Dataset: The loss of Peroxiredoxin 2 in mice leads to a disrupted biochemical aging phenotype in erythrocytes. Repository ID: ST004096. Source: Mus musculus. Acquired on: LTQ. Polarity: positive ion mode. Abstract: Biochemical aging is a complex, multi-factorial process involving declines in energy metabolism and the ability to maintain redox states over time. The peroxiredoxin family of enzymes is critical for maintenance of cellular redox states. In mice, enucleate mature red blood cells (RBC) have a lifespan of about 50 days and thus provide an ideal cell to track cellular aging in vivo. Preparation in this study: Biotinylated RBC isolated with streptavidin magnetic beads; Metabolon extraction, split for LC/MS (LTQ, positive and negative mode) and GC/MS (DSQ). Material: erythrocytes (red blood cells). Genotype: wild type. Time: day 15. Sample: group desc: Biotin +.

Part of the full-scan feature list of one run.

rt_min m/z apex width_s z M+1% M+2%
5.55 738.0 1.2e4 5 - - -
5.55 250.3 9.4e3 3 - - -
5.55 832.3 6.6e4 3 - - -
5.55 811.3 6.4e4 6 - - -
5.55 846.4 6.3e4 2 - - -
5.55 771.7 6.0e4 2 - - -
5.55 810.5 5.6e4 3 - - -
5.55 473.3 5.3e4 2 - - -
5.55 902.3 4.8e4 3 1 57 -
5.55 586.3 4.1e4 2 - - -
5.55 820.6 3.9e4 2 - - -
5.55 819.6 3.9e4 5 - - -
5.55 798.5 3.9e4 3 - - -
5.55 794.5 3.7e4 2 - - -
5.55 774.5 3.7e4 7 - - -
5.55 886.4 3.6e4 5 - - -
5.55 876.4 3.2e4 4 - - -
5.55 780.6 2.7e4 5 - - -
5.55 159.1 2.6e4 8 - - -
5.55 856.5 2.5e4 4 1 54 -
5.55 878.5 2.5e4 7 - - -
5.55 868.8 2.2e4 6 - - -
5.55 696.2 2.2e4 6 - - -
5.55 735.4 1.9e4 3 - - -
5.55 611.4 1.8e4 5 - - -
5.55 658.6 1.8e4 2 - - -
5.55 267.3 1.7e4 3 - - -
5.55 593.6 1.7e4 7 - - -
5.55 984.0 1.5e4 5 - - -
5.55 624.3 1.3e4 2 - - -
5.56 449.7 7.2e4 4 - - -
5.56 390.4 7.0e4 3 - - -
5.56 339.4 6.8e4 2 - - -
5.56 385.4 6.0e4 2 - - -
5.56 424.3 5.5e4 2 - - -
5.56 747.5 5.4e4 9 - - -
5.56 166.1 4.9e4 29 - - -
5.56 858.7 3.9e4 6 - - -
5.56 564.3 3.8e4 2 - - -
5.56 890.1 3.6e4 3 - - -
5.56 409.2 3.4e4 3 - - -
5.56 282.2 3.3e4 4 - - -
5.56 668.2 3.0e4 3 - - -
5.56 616.2 2.8e4 3 - - -
5.56 802.5 2.8e4 9 - - -
5.56 720.0 2.2e4 2 - - -
5.56 701.8 1.8e4 9 - - -
5.56 249.3 1.7e4 6 - - -
5.56 620.1 1.7e4 3 - - -
5.56 235.2 1.4e4 5 - - -
5.57 341.3 6.0e4 2 - - -
5.57 578.2 5.3e4 3 - - -
5.57 486.2 4.8e4 2 1 46 -
5.57 491.4 2.7e4 7 - - -
5.57 784.4 2.4e4 4 - - -
5.57 683.4 2.0e4 5 - - -
5.57 875.7 1.9e4 4 - - -
5.57 488.2 1.6e4 2 - - -
5.57 328.2 6.3e4 3 - - -
5.57 365.7 5.0e4 3 - - -
5.57 508.2 4.4e4 3 - - -
5.57 840.6 3.8e4 3 - - -
5.57 864.2 2.5e4 2 - - -
5.57 558.3 2.2e4 2 - - -
5.57 622.4 2.2e4 4 - - -
5.57 547.8 2.1e4 3 - - -
5.57 207.1 1.8e4 7 - - -
5.57 188.1 1.5e4 5 - - -
5.57 218.2 1.5e4 8 - - -
5.58 506.2 3.5e4 4 - - -
5.58 351.3 3.4e4 4 - - -
5.58 331.0 3.3e4 3 - - -
5.58 689.4 2.3e4 2 - - -
5.58 507.3 2.1e4 4 - - -
5.58 215.2 2.1e4 3 - - -
5.58 460.3 2.0e4 3 - - -
5.58 739.3 1.7e4 3 - - -
5.58 868.5 1.6e4 2 - - -
5.58 179.2 1.3e4 11 - - -
5.59 452.1 4.5e4 4 - - -
5.59 271.3 3.5e4 2 - - -
5.59 483.4 3.0e4 2 - - -
5.59 540.3 2.2e4 3 - - -
5.59 220.0 1.9e4 5 - - -
5.59 676.4 1.1e4 4 - - -
5.59 800.6 2.7e4 5 - - -
5.59 369.4 2.5e4 3 - - -
5.59 660.2 1.9e4 3 - - -
5.59 265.2 1.9e4 4 - - -
5.59 604.3 1.5e4 4 - - -
5.59 295.3 1.4e4 2 - - -
5.60 342.3 2.5e4 11 - - -
5.60 699.8 1.5e4 7 - - -
5.60 143.2 9.3e3 5 - - -
5.61 787.5 2.2e4 8 - - -
5.61 608.3 1.8e4 4 - - -
5.61 510.5 1.6e4 5 - - -
5.61 155.1 1.4e4 5 - - -
5.61 248.1 1.1e4 4 - - -
5.61 118.2 9.9e3 3 - - -
5.61 695.3 5.9e4 4 - - -
5.61 494.3 2.8e4 5 - - -
5.61 492.3 2.2e4 2 - - -
5.61 898.2 1.7e4 3 - - -
5.61 225.2 1.1e4 4 - - -
5.61 262.2 8.3e3 3 - - -
5.61 192.2 8.1e3 2 - - -
5.62 435.7 3.9e4 2 - - -
5.62 614.3 2.3e4 3 - - -
5.62 187.2 1.8e4 8 - - -
5.62 591.2 1.6e4 1 - - -
5.62 236.1 1.2e4 4 - - -
5.63 404.0 7.6e4 2 1 37 -
5.63 853.9 4.5e4 2 - - -
5.63 714.4 2.4e4 7 - - -
5.63 700.1 2.0e4 3 - - -
5.63 500.5 1.5e4 4 - - -
5.63 216.2 1.4e4 4 - - -
5.63 570.3 2.5e4 3 - - -
5.63 640.3 1.9e4 3 - - -
5.63 710.9 1.7e4 2 - - -
5.63 571.7 1.3e4 4 - - -
5.64 568.0 3.0e4 4 - - -
5.64 888.5 2.7e4 2 - - -
5.64 615.4 2.5e4 3 - - -
5.64 229.2 1.8e4 11 - - -
5.64 513.2 1.5e4 3 - - -
5.64 532.2 4.1e4 2 - - -
5.64 539.3 3.3e4 4 - - -
5.64 852.6 3.1e4 7 - - -
5.64 837.0 2.6e4 2 - - -
5.64 913.5 2.3e4 4 1 91 -
5.65 453.5 5.9e4 4 - - -
5.65 256.3 4.5e4 2 - - -
5.65 209.1 4.0e4 4 - - -
5.65 449.6 3.8e4 4 - - -
5.65 184.2 1.8e4 2 - - -
5.65 495.4 1.7e4 3 - - -
5.66 737.6 5.9e4 4 1 46 26
5.66 350.3 4.8e4 2 - - -
5.66 363.3 4.1e4 4 - - -
5.66 800.4 3.8e4 3 - - -
5.66 678.5 3.1e4 5 - - -
5.66 902.1 2.6e4 2 - - -
5.66 404.3 1.8e4 10 - - -
5.66 554.3 1.8e4 2 - - -
5.66 865.5 1.4e4 5 - - -
5.66 220.1 1.4e4 2 - - -
5.66 250.2 1.3e4 7 - - -
5.66 569.1 1.2e4 4 - - -
5.67 636.3 4.5e4 2 - - -
5.67 313.2 4.4e4 3 - - -
5.67 700.4 3.9e4 2 - - -
5.67 850.5 3.8e4 9 - - -
5.67 299.2 3.7e4 3 - - -
5.67 747.6 3.0e4 2 - - -
5.67 666.4 2.9e4 4 - - -
5.67 328.3 2.8e4 2 - - -
5.67 318.3 2.7e4 8 - - -
5.67 886.2 2.6e4 2 - - -
5.67 565.6 2.4e4 2 - - -
5.67 349.4 2.2e4 3 - - -
5.67 308.2 2.1e4 4 - - -
5.67 160.3 2.0e4 6 - - -
5.67 208.2 1.9e4 3 - - -
5.67 510.2 1.6e4 4 - - -
5.67 188.2 1.6e4 2 - - -
5.67 158.3 1.5e4 3 - - -
5.67 163.0 1.5e4 3 - - -
5.67 635.3 1.2e4 3 - - -
5.67 829.5 7.4e4 3 - - -
5.67 830.5 7.4e4 6 1 53 -
5.67 435.3 7.1e4 3 - - -
5.67 329.4 6.5e4 2 - - -
5.67 722.5 6.3e4 4 - - -
5.67 410.3 5.9e4 4 - - -
5.67 874.4 3.8e4 3 - - -
5.67 719.8 3.4e4 2 - - -
5.67 710.5 3.3e4 4 - - -
5.67 912.2 3.1e4 7 - - -
5.67 335.3 3.1e4 2 - - -
5.67 716.2 3.1e4 9 - - -
5.67 866.7 2.9e4 6 1 73 -
5.67 437.3 2.8e4 5 - - -
5.67 916.6 2.6e4 6 1 77 -
5.67 345.2 2.4e4 2 - - -
5.67 403.5 2.4e4 4 - - -
5.67 428.1 2.3e4 3 - - -
5.67 297.3 2.3e4 13 - - -
5.67 273.2 2.2e4 4 - - -
5.67 746.4 2.2e4 3 - - -
5.67 877.7 2.2e4 6 - - -
5.67 680.5 2.0e4 3 - - -
5.67 502.3 2.0e4 3 - - -
5.67 740.6 1.9e4 2 - - -
5.67 646.4 1.9e4 3 - - -
5.67 736.2 1.8e4 7 - - -
5.67 712.0 1.7e4 4 - - -
5.67 312.4 1.7e4 3 - - -
5.67 215.2 1.7e4 3 - - -
